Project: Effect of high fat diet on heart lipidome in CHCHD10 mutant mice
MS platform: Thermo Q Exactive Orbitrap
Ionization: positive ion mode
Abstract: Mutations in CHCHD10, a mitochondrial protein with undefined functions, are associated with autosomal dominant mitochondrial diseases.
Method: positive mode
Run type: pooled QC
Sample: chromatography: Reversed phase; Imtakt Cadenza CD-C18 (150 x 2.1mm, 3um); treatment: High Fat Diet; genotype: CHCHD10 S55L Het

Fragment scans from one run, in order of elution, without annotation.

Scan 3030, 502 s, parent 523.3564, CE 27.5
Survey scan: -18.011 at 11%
184.073, 1.000 | 104.107, 0.686 | 523.358, 0.439 | 506.361, 0.081 | 261.126, 0.075 | 109.101, 0.037 | 86.096, 0.035 | 445.147, 0.025 | 142.086, 0.024 | 463.148, 0.021

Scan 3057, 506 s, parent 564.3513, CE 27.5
309.278, 1.000 | 89.060, 0.060 | 133.086, 0.036 | 564.351, 0.035

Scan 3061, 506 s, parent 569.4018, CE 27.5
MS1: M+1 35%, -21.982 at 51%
569.401, 1.000 | 184.073, 0.015 | 499.397, 0.011 | 456.947, 0.011 | 471.675, 0.011 | 392.110, 0.011 | 141.961, 0.010 | 170.120, 0.009

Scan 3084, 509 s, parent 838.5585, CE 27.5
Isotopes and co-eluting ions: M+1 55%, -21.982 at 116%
184.073, 1.000 | 185.076, 0.059 | 86.096, 0.057 | 655.490, 0.035

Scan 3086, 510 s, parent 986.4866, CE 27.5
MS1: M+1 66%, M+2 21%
102.128, 1.000 | 60.081, 0.039

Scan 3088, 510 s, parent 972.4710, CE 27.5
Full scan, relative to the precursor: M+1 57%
88.112, 1.000

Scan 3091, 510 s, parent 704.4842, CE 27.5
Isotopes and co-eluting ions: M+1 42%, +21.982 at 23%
184.073, 1.000 | 89.060, 0.055 | 133.086, 0.035 | 704.486, 0.021

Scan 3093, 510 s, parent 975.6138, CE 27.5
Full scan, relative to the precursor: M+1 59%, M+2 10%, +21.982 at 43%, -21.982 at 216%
510.293, 1.000 | 449.240, 0.586 | 167.979, 0.224 | 88.112, 0.047 | 325.009, 0.040 | 799.640, 0.037 | 654.228, 0.036 | 275.344, 0.035 | 166.007, 0.033

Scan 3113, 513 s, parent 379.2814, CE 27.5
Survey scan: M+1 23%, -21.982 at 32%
379.281, 1.000 | 361.241, 0.094 | 237.283, 0.086 | 51.893, 0.071

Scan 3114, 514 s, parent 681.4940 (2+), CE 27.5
89.060, 1.000 | 133.086, 0.556 | 59.049, 0.276 | 177.112, 0.271 | 117.091, 0.126 | 85.101, 0.113 | 71.085, 0.110 | 87.044, 0.104 | 73.065, 0.100 | 946.694, 0.074

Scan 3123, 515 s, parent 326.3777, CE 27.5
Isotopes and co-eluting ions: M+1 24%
326.377, 1.000 | 98.984, 0.272 | 174.992, 0.078 | 62.060, 0.016 | 116.994, 0.011 | 71.085, 0.008 | 278.008, 0.007 | 160.183, 0.007

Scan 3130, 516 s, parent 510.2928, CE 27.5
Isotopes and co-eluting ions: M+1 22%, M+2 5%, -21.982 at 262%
449.239, 1.000 | 167.979, 0.587 | 510.291, 0.435 | 104.107, 0.333 | 184.073, 0.043 | 467.248, 0.039 | 89.060, 0.036 | 449.285, 0.023 | 62.982, 0.023 | 124.937, 0.022

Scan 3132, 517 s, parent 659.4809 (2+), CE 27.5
89.060, 1.000 | 133.086, 0.646 | 177.112, 0.296 | 71.085, 0.118 | 85.101, 0.070 | 221.137, 0.067 | 87.044, 0.064 | 117.091, 0.064 | 550.288, 0.059 | 335.186, 0.053

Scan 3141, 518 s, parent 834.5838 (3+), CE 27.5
184.073, 1.000 | 357.070, 0.026 | 2461.761, 0.026 | 834.575, 0.024 | 1060.705, 0.020

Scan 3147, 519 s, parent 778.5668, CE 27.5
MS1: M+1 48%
309.278, 1.000 | 215.127, 0.680 | 184.073, 0.160 | 259.154, 0.058 | 303.179, 0.049 | 509.044, 0.037 | 197.118, 0.032 | 235.109, 0.030 | 408.285, 0.030 | 193.851, 0.028

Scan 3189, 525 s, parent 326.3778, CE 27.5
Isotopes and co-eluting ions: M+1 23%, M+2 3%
326.377, 1.000 | 98.984, 0.045 | 174.991, 0.011

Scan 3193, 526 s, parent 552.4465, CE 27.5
184.073, 1.000 | 297.278, 0.475 | 104.107, 0.059 | 86.096, 0.031 | 89.060, 0.027

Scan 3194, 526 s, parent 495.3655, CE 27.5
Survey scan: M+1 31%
495.367, 1.000 | 104.107, 0.168 | 184.073, 0.127 | 183.099, 0.082 | 239.127, 0.070 | 355.321, 0.066 | 313.274, 0.058 | 55.040, 0.031 | 217.143, 0.022 | 453.185, 0.020

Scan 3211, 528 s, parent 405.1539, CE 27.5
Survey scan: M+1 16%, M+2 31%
210.128, 1.000 | 322.230, 0.987 | 95.085, 0.946 | 109.101, 0.943 | 133.101, 0.915 | 138.145, 0.794 | 57.070, 0.779 | 98.104, 0.769 | 67.921, 0.734

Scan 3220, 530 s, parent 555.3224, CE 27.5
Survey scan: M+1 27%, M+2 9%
555.320, 1.000 | 184.073, 0.285 | 325.829, 0.088 | 499.509, 0.080 | 284.785, 0.079 | 298.281, 0.076 | 423.046, 0.076 | 164.079, 0.071 | 104.106, 0.070 | 308.065, 0.067

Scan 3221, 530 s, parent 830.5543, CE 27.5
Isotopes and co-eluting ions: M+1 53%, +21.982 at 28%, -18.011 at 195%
184.073, 1.000 | 311.293, 0.367 | 89.060, 0.077 | 133.086, 0.047 | 86.097, 0.041

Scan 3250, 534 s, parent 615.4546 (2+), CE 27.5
89.060, 1.000 | 133.086, 0.753 | 177.111, 0.316 | 71.085, 0.110 | 57.070, 0.095 | 85.101, 0.095 | 221.138, 0.084 | 87.044, 0.080 | 155.098, 0.065 | 117.090, 0.063

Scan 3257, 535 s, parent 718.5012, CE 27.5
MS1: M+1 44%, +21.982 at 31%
184.073, 1.000 | 86.096, 0.032

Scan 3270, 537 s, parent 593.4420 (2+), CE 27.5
89.060, 1.000 | 133.086, 0.750 | 184.073, 0.457 | 177.112, 0.430 | 57.070, 0.098 | 71.086, 0.090 | 117.091, 0.086 | 73.064, 0.078 | 85.101, 0.069 | 459.878, 0.065

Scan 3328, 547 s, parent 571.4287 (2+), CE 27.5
89.060, 1.000 | 133.086, 0.959 | 177.113, 0.394 | 71.085, 0.172 | 57.070, 0.164 | 85.101, 0.096 | 87.044, 0.064 | 221.138, 0.063 | 80.055, 0.054 | 199.124, 0.053

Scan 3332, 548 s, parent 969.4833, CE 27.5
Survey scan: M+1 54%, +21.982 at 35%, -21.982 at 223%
337.272, 1.000 | 278.941, 0.601 | 296.951, 0.362 | 633.215, 0.288 | 198.974, 0.240 | 787.515, 0.073 | 715.695, 0.068 | 644.408, 0.063 | 67.054, 0.062 | 311.733, 0.059

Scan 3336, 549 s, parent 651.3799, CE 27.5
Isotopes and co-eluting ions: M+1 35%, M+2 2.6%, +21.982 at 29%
553.401, 1.000 | 261.126, 0.432 | 293.283, 0.066 | 243.116, 0.066 | 183.041, 0.063 | 184.073, 0.062 | 184.097, 0.061 | 512.002, 0.058 | 159.058, 0.053 | 551.371, 0.051

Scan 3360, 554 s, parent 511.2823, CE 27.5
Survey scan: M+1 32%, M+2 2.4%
142.938, 1.000 | 370.342, 0.038 | 313.246, 0.033 | 312.827, 0.033 | 57.069, 0.028 | 80.931, 0.027

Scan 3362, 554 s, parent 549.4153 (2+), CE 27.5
89.060, 1.000 | 133.086, 0.757 | 177.112, 0.375 | 87.044, 0.116 | 57.070, 0.110 | 85.101, 0.106 | 71.086, 0.103 | 102.127, 0.089 | 102.068, 0.083 | 80.054, 0.073

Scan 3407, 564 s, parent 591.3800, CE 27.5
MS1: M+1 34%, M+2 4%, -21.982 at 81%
591.379, 1.000 | 506.874, 0.017 | 464.985, 0.015 | 461.320, 0.015 | 81.932, 0.013 | 103.869, 0.013 | 72.022, 0.013 | 65.005, 0.012

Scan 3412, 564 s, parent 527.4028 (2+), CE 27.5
89.060, 1.000 | 133.086, 0.788 | 158.912, 0.480 | 177.112, 0.424 | 71.085, 0.178 | 221.138, 0.101 | 87.044, 0.098 | 85.101, 0.084 | 57.070, 0.078 | 124.081, 0.070

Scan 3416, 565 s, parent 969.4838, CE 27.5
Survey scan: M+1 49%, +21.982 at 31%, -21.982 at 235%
337.274, 1.000 | 461.201, 0.972 | 278.942, 0.967 | 615.208, 0.273 | 633.218, 0.247 | 351.804, 0.179 | 553.249, 0.175 | 328.751, 0.170 | 116.975, 0.133 | 76.102, 0.132

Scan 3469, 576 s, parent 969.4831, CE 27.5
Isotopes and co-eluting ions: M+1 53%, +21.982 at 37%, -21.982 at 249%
278.940, 1.000 | 461.203, 0.958 | 337.272, 0.833 | 633.215, 0.648 | 198.974, 0.266 | 615.203, 0.219 | 581.004, 0.154 | 553.255, 0.142 | 184.786, 0.141 | 376.348, 0.133

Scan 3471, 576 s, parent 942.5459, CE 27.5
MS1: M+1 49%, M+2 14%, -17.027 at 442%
337.273, 1.000 | 338.273, 0.041 | 81.070, 0.036 | 109.101, 0.036 | 270.848, 0.032 | 162.169, 0.028 | 236.056, 0.026

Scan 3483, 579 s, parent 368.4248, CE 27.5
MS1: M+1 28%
368.424, 1.000 | 368.328, 0.006

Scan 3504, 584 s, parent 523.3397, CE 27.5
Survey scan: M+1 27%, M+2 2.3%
184.073, 1.000 | 187.145, 0.460 | 123.147, 0.459 | 165.208, 0.443

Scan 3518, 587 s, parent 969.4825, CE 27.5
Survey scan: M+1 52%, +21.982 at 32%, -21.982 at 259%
461.203, 1.000 | 615.206, 0.284 | 198.974, 0.261 | 553.248, 0.226 | 337.272, 0.193 | 278.940, 0.112 | 633.214, 0.076 | 479.214, 0.034 | 969.489, 0.026 | 216.984, 0.026

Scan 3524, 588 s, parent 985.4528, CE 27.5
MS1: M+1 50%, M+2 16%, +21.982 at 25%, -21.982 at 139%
631.174, 1.000 | 477.180, 0.578 | 569.225, 0.192 | 495.191, 0.141 | 501.847, 0.133 | 888.633, 0.132 | 454.148, 0.127 | 68.879, 0.124 | 246.012, 0.110 | 194.783, 0.106

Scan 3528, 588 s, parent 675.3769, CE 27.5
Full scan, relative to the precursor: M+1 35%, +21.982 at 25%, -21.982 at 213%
675.374, 1.000 | 577.400, 0.903 | 465.348, 0.336 | 595.409, 0.319 | 521.337, 0.113 | 447.122, 0.074 | 424.822, 0.067 | 459.026, 0.066 | 276.779, 0.057 | 108.885, 0.056

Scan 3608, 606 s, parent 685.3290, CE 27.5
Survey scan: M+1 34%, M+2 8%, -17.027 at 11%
340.004, 1.000 | 339.289, 0.089 | 293.282, 0.088 | 275.273, 0.073 | 95.085, 0.046 | 97.101, 0.043 | 135.116, 0.043 | 109.101, 0.042 | 121.101, 0.037 | 149.132, 0.035

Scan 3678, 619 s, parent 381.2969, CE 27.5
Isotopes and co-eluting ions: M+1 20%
381.295, 1.000 | 189.006, 0.237 | 203.021, 0.209 | 340.186, 0.190 | 338.169, 0.126 | 297.222, 0.123 | 294.296, 0.111 | 71.929, 0.101 | 117.997, 0.100 | 68.944, 0.096

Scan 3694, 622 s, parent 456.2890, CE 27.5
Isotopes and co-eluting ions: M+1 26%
355.192, 1.000 | 337.180, 0.394 | 336.174, 0.080 | 378.209, 0.069 | 371.161, 0.055 | 55.935, 0.053 | 406.769, 0.049 | 85.028, 0.048 | 270.090, 0.046 | 83.085, 0.046

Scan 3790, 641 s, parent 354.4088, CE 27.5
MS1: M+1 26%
354.408, 1.000 | 103.075, 0.008

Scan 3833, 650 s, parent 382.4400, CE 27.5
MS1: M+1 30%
382.440, 1.000 | 341.396, 0.035 | 87.044, 0.019 | 80.948, 0.011 | 196.890, 0.008

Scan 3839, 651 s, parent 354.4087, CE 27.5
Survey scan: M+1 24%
354.409, 1.000 | 103.075, 0.019

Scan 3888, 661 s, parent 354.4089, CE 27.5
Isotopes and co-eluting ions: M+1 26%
354.409, 1.000 | 103.075, 0.055

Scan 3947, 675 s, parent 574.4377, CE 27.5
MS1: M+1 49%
102.128, 1.000

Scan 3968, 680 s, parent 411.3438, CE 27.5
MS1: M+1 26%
411.343, 1.000 | 90.976, 0.017 | 310.309, 0.016 | 371.160, 0.016

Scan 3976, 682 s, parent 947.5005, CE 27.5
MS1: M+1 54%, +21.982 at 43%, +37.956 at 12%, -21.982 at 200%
349.005, 1.000 | 195.002, 0.136 | 599.503, 0.126 | 81.070, 0.087 | 256.958, 0.086 | 176.992, 0.054 | 330.993, 0.047 | 837.216, 0.028 | 95.085, 0.027 | 634.428, 0.026

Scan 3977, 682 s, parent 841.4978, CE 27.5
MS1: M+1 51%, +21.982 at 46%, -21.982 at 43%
120.966, 1.000 | 407.255, 0.978 | 337.273, 0.871 | 184.073, 0.716 | 505.228, 0.651 | 457.231, 0.510 | 385.272, 0.501 | 359.255, 0.155 | 647.836, 0.112 | 798.993, 0.106

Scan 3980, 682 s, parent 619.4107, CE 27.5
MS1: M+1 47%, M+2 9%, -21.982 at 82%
619.410, 1.000 | 603.520, 0.023 | 479.894, 0.022 | 415.329, 0.021 | 79.070, 0.019

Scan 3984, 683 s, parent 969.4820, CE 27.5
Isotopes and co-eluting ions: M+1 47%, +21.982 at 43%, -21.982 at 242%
198.974, 1.000 | 370.987, 0.700 | 278.940, 0.637 | 352.976, 0.231 | 216.983, 0.124 | 95.086, 0.123 | 191.087, 0.117 | 467.201, 0.109 | 117.879, 0.100 | 83.881, 0.100

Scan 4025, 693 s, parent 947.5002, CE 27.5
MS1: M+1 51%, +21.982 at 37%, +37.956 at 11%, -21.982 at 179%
349.005, 1.000 | 195.002, 0.135 | 599.501, 0.127 | 256.959, 0.095 | 176.992, 0.074 | 95.085, 0.071 | 330.995, 0.068 | 81.070, 0.050 | 123.117, 0.032

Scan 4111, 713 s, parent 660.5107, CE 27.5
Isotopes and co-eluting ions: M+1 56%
184.073, 1.000 | 86.096, 0.032

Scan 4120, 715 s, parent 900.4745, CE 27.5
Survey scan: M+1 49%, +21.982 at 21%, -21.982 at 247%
813.439, 1.000 | 485.203, 0.789 | 509.202, 0.172 | 142.947, 0.128 | 453.467, 0.111 | 659.931, 0.102 | 295.688, 0.082 | 222.820, 0.080 | 109.101, 0.078

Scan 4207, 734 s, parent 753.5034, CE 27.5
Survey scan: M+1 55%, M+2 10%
337.273, 1.000 | 184.073, 0.430 | 109.100, 0.056 | 263.238, 0.054 | 123.117, 0.049 | 95.086, 0.043 | 155.010, 0.040 | 83.085, 0.034 | 67.054, 0.034 | 81.070, 0.032

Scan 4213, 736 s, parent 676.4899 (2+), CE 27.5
184.073, 1.000 | 676.495, 0.026

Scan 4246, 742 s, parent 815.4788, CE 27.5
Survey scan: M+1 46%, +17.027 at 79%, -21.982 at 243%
815.477, 1.000 | 479.213, 0.398 | 461.203, 0.382 | 184.074, 0.156 | 124.938, 0.064 | 176.992, 0.048 | 536.733, 0.043 | 168.891, 0.037

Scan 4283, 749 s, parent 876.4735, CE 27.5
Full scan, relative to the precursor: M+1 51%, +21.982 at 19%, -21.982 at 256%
789.440, 1.000 | 485.202, 0.945 | 142.948, 0.115 | 124.937, 0.105 | 509.202, 0.096 | 577.520, 0.092 | 676.663, 0.078 | 312.019, 0.066 | 358.091, 0.065 | 410.426, 0.063

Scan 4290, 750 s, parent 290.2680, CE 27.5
290.267, 1.000 | 231.049, 0.240 | 169.086, 0.107 | 227.127, 0.090 | 273.132, 0.073 | 107.967, 0.044 | 127.075, 0.037 | 214.045, 0.026 | 246.811, 0.025 | 189.038, 0.024

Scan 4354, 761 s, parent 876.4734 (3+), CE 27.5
789.443, 1.000 | 577.517, 0.935 | 603.530, 0.435 | 485.203, 0.324 | 575.504, 0.312 | 184.073, 0.166 | 2293.474, 0.115 | 806.462, 0.101 | 363.300, 0.100 | 901.845, 0.099

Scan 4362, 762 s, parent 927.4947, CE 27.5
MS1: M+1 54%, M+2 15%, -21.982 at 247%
286.990, 1.000 | 927.486, 0.047 | 655.113, 0.037 | 306.950, 0.031

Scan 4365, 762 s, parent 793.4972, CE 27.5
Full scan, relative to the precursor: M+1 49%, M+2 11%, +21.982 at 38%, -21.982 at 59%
457.233, 1.000 | 337.272, 0.578 | 120.966, 0.419 | 184.073, 0.334 | 359.254, 0.117 | 339.289, 0.089 | 585.788, 0.070 | 786.874, 0.070 | 195.003, 0.058 | 90.940, 0.058

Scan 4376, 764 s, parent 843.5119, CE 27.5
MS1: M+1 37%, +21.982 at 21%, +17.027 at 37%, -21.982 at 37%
184.073, 1.000 | 120.966, 0.381 | 507.247, 0.353 | 387.288, 0.271 | 409.270, 0.250 | 457.231, 0.226 | 337.274, 0.222 | 185.077, 0.066 | 359.256, 0.052 | 372.292, 0.036

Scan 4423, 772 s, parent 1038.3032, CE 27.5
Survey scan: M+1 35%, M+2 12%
340.005, 1.000 | 455.035, 0.159 | 103.707, 0.145 | 84.148, 0.131 | 59.895, 0.107

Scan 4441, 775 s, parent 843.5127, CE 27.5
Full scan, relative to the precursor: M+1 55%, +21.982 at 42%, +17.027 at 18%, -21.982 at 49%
184.073, 1.000 | 120.966, 0.415 | 507.246, 0.397 | 337.273, 0.271 | 387.289, 0.241 | 407.255, 0.142 | 457.234, 0.122 | 359.255, 0.085 | 688.936, 0.077 | 505.227, 0.075

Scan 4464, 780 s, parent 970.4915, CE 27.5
102.128, 1.000

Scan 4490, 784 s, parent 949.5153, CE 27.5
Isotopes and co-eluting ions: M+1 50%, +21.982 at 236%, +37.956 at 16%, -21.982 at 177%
349.005, 1.000 | 601.517, 0.150 | 195.003, 0.131 | 81.070, 0.047 | 176.991, 0.044 | 689.912, 0.039 | 95.085, 0.036 | 274.969, 0.035 | 334.838, 0.033 | 230.829, 0.032

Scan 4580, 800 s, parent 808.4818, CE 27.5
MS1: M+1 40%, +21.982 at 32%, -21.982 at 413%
184.073, 1.000 | 667.468, 0.331 | 164.008, 0.290 | 120.966, 0.151 | 337.273, 0.050 | 186.078, 0.046 | 185.076, 0.044 | 645.484, 0.036 | 623.501, 0.035 | 95.085, 0.034

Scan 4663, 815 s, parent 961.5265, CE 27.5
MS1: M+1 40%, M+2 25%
693.482, 1.000 | 146.981, 0.657 | 86.096, 0.348 | 546.961, 0.102 | 833.424, 0.089 | 710.220, 0.088 | 134.035, 0.087 | 381.889, 0.086 | 512.909, 0.082 | 527.671, 0.082

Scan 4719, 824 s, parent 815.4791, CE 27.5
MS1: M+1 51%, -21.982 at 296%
198.974, 1.000 | 339.288, 0.340 | 815.474, 0.325 | 184.073, 0.235 | 340.291, 0.116 | 216.985, 0.073 | 325.211, 0.047 | 513.259, 0.045 | 643.073, 0.036 | 107.086, 0.031

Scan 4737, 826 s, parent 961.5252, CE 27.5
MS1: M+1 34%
693.484, 1.000 | 146.981, 0.407 | 86.096, 0.353 | 279.250, 0.087 | 133.072, 0.073

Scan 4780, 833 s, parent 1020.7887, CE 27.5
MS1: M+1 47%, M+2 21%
309.278, 1.000 | 307.263, 0.394 | 385.910, 0.070 | 554.384, 0.063 | 372.309, 0.059 | 151.081, 0.054 | 192.045, 0.051 | 80.987, 0.048 | 55.011, 0.046

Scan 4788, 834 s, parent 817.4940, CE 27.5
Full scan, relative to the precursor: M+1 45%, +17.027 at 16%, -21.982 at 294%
817.493, 1.000 | 481.229, 0.231 | 184.073, 0.198 | 479.212, 0.197 | 461.203, 0.154 | 463.219, 0.146 | 124.937, 0.050 | 176.993, 0.038 | 638.447, 0.038 | 514.460, 0.037

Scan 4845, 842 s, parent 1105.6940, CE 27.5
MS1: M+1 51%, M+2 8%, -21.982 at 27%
347.983, 1.000 | 505.566, 0.907 | 744.342, 0.899 | 349.200, 0.897 | 220.276, 0.843

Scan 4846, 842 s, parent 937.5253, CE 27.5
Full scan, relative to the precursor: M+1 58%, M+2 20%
669.483, 1.000 | 146.982, 0.628 | 817.485, 0.381 | 86.096, 0.362 | 793.471, 0.106 | 647.498, 0.093 | 520.835, 0.087 | 463.883, 0.077 | 867.749, 0.077 | 617.734, 0.075

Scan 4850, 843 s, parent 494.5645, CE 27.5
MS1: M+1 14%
494.565, 1.000 | 54.951, 0.033 | 403.402, 0.016 | 102.128, 0.016 | 425.861, 0.016 | 147.887, 0.015 | 143.119, 0.015 | 80.016, 0.014 | 61.978, 0.013 | 54.949, 0.013

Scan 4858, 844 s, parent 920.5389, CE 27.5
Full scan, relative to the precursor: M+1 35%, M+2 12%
669.484, 1.000 | 146.982, 0.429 | 86.096, 0.150 | 670.495, 0.080 | 798.995, 0.075 | 405.921, 0.068 | 462.286, 0.067 | 282.961, 0.066 | 642.119, 0.062 | 180.799, 0.059

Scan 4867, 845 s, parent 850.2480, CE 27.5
184.073, 1.000 | 355.069, 0.258 | 359.027, 0.157 | 299.061, 0.126 | 91.057, 0.107 | 285.009, 0.069 | 86.096, 0.053 | 223.064, 0.052 | 167.055, 0.046 | 429.087, 0.020

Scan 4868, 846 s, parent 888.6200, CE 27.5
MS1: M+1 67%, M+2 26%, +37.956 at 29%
184.073, 1.000 | 86.096, 0.034

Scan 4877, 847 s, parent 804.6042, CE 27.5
184.073, 1.000 | 86.096, 0.042

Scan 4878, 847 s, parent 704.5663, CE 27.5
184.073, 1.000 | 185.077, 0.079 | 186.077, 0.055 | 86.096, 0.028

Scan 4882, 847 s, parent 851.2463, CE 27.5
184.073, 1.000 | 146.981, 0.190 | 669.483, 0.179 | 355.070, 0.177 | 86.096, 0.177 | 356.070, 0.130 | 299.061, 0.092 | 91.058, 0.090 | 359.027, 0.079 | 360.028, 0.072

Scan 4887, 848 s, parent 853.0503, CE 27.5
146.981, 1.000 | 669.484, 0.760 | 86.096, 0.496 | 670.487, 0.369 | 647.501, 0.083 | 648.502, 0.058 | 793.478, 0.044 | 81.070, 0.039 | 95.086, 0.038 | 513.236, 0.037

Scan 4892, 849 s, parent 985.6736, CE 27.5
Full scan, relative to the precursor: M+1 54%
184.073, 1.000 | 86.096, 0.054

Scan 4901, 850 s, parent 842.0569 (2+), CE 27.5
184.073, 1.000 | 669.486, 0.139 | 86.096, 0.107 | 146.982, 0.107 | 670.487, 0.074 | 185.076, 0.046 | 550.329, 0.042 | 793.473, 0.040

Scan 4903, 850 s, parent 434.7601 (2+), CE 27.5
367.193, 1.000 | 502.328, 0.575 | 86.096, 0.235 | 368.198, 0.192 | 503.330, 0.124 | 337.203, 0.107 | 91.808, 0.086 | 393.296, 0.083 | 294.639, 0.041 | 443.256, 0.033

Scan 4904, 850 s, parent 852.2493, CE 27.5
669.484, 1.000 | 146.982, 0.863 | 86.096, 0.448 | 647.503, 0.118 | 793.475, 0.082 | 513.238, 0.051 | 81.070, 0.042 | 95.086, 0.036 | 67.054, 0.031 | 465.236, 0.031

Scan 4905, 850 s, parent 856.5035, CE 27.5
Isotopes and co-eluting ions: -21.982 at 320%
184.073, 1.000 | 207.998, 0.430 | 185.077, 0.141 | 146.982, 0.123 | 86.096, 0.117 | 671.495, 0.095 | 120.966, 0.091 | 673.499, 0.056 | 672.494, 0.054 | 110.021, 0.021

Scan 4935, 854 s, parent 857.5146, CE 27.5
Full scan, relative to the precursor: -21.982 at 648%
184.073, 1.000 | 207.998, 0.885 | 120.966, 0.176 | 672.501, 0.136 | 86.096, 0.110 | 146.982, 0.063 | 209.001, 0.054 | 185.077, 0.054 | 81.070, 0.043 | 491.257, 0.042

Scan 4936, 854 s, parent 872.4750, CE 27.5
184.073, 1.000 | 86.096, 0.881 | 164.953, 0.404 | 162.956, 0.336 | 475.210, 0.330 | 367.191, 0.294 | 223.970, 0.260 | 541.699, 0.225 | 648.728, 0.197 | 361.803, 0.187

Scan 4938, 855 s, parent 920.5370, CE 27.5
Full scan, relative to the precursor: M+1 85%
669.484, 1.000 | 146.981, 0.546 | 86.096, 0.447 | 793.475, 0.159 | 647.499, 0.145 | 852.546, 0.070 | 184.074, 0.060 | 670.486, 0.035 | 550.322, 0.027 | 669.310, 0.024

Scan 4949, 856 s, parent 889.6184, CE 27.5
184.073, 1.000 | 185.077, 0.079 | 86.096, 0.043

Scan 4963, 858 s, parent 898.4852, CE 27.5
550.330, 1.000 | 298.991, 0.974 | 184.074, 0.957 | 86.096, 0.541 | 223.972, 0.350 | 343.193, 0.336 | 299.995, 0.294 | 292.363, 0.263 | 344.200, 0.262 | 252.044, 0.235

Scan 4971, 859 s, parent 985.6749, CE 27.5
184.073, 1.000

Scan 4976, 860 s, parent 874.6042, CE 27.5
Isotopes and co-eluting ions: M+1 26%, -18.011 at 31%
184.073, 1.000 | 86.096, 0.039 | 102.128, 0.028

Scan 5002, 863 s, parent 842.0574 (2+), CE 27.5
184.073, 1.000 | 86.096, 0.117 | 146.981, 0.093 | 669.482, 0.091 | 670.479, 0.085 | 339.288, 0.032 | 185.076, 0.027 | 400.297, 0.026 | 314.368, 0.023 | 288.403, 0.023

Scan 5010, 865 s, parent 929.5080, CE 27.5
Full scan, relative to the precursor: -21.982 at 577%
286.990, 1.000 | 305.000, 0.048 | 929.504, 0.043 | 95.086, 0.030

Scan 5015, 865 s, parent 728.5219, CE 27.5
184.073, 1.000 | 185.076, 0.061 | 86.096, 0.042

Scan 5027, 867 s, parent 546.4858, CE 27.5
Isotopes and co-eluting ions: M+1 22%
546.487, 1.000 | 528.477, 0.148 | 248.306, 0.023 | 373.972, 0.023 | 61.954, 0.021

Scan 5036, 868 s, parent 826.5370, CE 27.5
184.073, 1.000 | 643.466, 0.091 | 146.982, 0.086 | 86.096, 0.074

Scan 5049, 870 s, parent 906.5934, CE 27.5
283.018, 1.000 | 184.073, 0.448 | 647.500, 0.108 | 339.288, 0.091 | 625.518, 0.058 | 95.085, 0.035 | 81.070, 0.032 | 203.052, 0.027 | 265.008, 0.026 | 119.085, 0.023

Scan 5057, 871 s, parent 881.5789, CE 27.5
283.018, 1.000 | 184.073, 0.669 | 621.484, 0.103 | 313.273, 0.084 | 185.077, 0.066 | 599.503, 0.057 | 86.096, 0.035 | 265.008, 0.034 | 95.085, 0.026 | 71.085, 0.021

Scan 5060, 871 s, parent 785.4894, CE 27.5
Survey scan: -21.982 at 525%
184.073, 1.000 | 644.471, 0.379 | 185.077, 0.241 | 120.966, 0.222 | 164.008, 0.211 | 186.077, 0.127 | 643.466, 0.041 | 86.096, 0.036 | 95.085, 0.028 | 622.492, 0.027

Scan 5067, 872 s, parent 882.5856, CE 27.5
184.073, 1.000 | 283.018, 0.645 | 185.077, 0.152 | 207.998, 0.110 | 284.022, 0.106 | 622.487, 0.072 | 186.078, 0.061 | 313.273, 0.054 | 86.096, 0.054 | 600.503, 0.038

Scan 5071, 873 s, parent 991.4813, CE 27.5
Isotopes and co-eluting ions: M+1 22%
320.965, 1.000 | 338.975, 0.330 | 585.215, 0.203 | 426.223, 0.160 | 236.097, 0.160 | 878.820, 0.160 | 607.194, 0.155 | 771.830, 0.154 | 942.462, 0.154 | 396.842, 0.145

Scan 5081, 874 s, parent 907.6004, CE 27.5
283.018, 1.000 | 647.499, 0.102 | 184.073, 0.079 | 339.289, 0.070 | 625.519, 0.051 | 265.008, 0.036 | 203.052, 0.027 | 95.085, 0.026 | 81.070, 0.021

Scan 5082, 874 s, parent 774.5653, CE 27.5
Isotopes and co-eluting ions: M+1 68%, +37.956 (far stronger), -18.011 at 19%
184.073, 1.000 | 86.096, 0.033

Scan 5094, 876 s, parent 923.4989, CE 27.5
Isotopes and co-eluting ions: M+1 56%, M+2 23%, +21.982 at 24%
298.992, 1.000 | 343.194, 0.593 | 339.288, 0.393 | 475.211, 0.300 | 316.995, 0.247 | 399.218, 0.082 | 497.199, 0.067 | 625.520, 0.063 | 125.906, 0.061 | 463.072, 0.052

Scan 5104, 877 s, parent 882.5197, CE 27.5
184.073, 1.000 | 185.076, 0.132 | 283.018, 0.102 | 86.096, 0.059 | 186.077, 0.034 | 207.998, 0.030

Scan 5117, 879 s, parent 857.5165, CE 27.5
184.073, 1.000 | 185.076, 0.105 | 283.018, 0.094 | 86.096, 0.049 | 207.998, 0.020

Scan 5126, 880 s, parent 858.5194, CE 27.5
184.073, 1.000 | 283.018, 0.175 | 185.077, 0.166 | 207.998, 0.064 | 86.096, 0.054 | 186.077, 0.047 | 284.021, 0.028 | 576.506, 0.021

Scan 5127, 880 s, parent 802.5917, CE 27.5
184.073, 1.000 | 619.468, 0.569 | 146.981, 0.545 | 86.096, 0.274 | 743.463, 0.086 | 311.258, 0.057 | 620.469, 0.055 | 597.485, 0.055

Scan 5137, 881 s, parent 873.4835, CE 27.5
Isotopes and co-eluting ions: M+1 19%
298.992, 1.000 | 184.073, 0.447 | 146.981, 0.289 | 425.066, 0.237 | 473.197, 0.236 | 408.829, 0.230 | 363.051, 0.228 | 86.096, 0.219 | 347.763, 0.210 | 246.757, 0.202

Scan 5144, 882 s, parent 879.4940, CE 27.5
184.073, 1.000 | 286.989, 0.989 | 146.981, 0.365 | 696.505, 0.218 | 86.096, 0.140 | 601.517, 0.082 | 602.522, 0.049 | 879.493, 0.044 | 95.085, 0.042 | 695.498, 0.038

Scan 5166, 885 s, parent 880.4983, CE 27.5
184.073, 1.000 | 286.990, 0.062 | 86.096, 0.046

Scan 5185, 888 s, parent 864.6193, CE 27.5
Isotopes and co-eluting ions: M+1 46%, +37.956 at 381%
184.073, 1.000 | 86.096, 0.044 | 146.981, 0.026

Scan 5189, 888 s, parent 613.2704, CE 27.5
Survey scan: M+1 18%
149.093, 1.000 | 543.468, 0.982 | 150.940, 0.908 | 54.981, 0.773
